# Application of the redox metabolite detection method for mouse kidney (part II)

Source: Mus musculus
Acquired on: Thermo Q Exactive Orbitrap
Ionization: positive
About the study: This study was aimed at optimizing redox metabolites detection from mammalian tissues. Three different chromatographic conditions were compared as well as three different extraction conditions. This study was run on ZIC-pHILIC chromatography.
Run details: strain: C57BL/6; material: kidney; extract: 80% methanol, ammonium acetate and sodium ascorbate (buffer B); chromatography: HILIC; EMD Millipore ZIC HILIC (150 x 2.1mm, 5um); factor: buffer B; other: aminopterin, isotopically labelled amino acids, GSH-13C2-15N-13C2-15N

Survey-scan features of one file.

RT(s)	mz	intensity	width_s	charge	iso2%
624	369.213	1.7e5	11	-	-
624	589.079	1.3e5	9	-	-
624	278.987	1.3e5	9	-	-
624	172.116	1.3e5	71	-	-
624	436.143	1.2e5	9	-	-
624	317.146	9.7e4	20	-	-
624	165.088	8.7e4	22	-	-
624	193.143	8.3e4	33	-	-
624	240.142	8.2e4	28	-	-
626	321.129	8.2e5	15	1	-
626	262.103	7.7e5	28	-	-
626	337.160	6.9e5	13	-	-
626	512.056	5.9e5	11	-	-
626	309.165	4.9e5	11	-	-
626	437.203	3.1e5	9	-	-
626	248.087	2.8e5	26	-	-
626	271.140	2.6e5	15	-	-
626	427.032	2.6e5	13	-	-
626	516.426	2.6e5	210	-	-
626	332.145	2.5e5	15	-	-
626	298.176	2.3e5	13	-	-
626	257.124	2.3e5	11	-	-
626	352.114	2.2e5	15	-	-
626	138.049	1.9e5	15	-	-
626	185.990	1.8e5	24	-	-
626	298.096	1.6e5	17	-	-
626	286.095	1.6e5	20	-	-
626	253.008	1.5e5	20	-	-
626	284.160	1.4e5	15	-	-
626	388.124	1.4e5	13	-	-
626	398.156	1.4e5	11	-	-
626	274.103	1.2e5	15	-	-
626	770.281	1.2e5	11	-	-
626	310.176	1.1e5	11	-	-
626	234.108	1.1e5	20	-	-
626	436.342	1.0e5	51	-	-
626	255.134	1.0e5	52	-	-
626	467.188	9.5e4	11	-	-
626	130.086	9.3e4	22	-	-
626	532.121	9.2e4	15	-	-
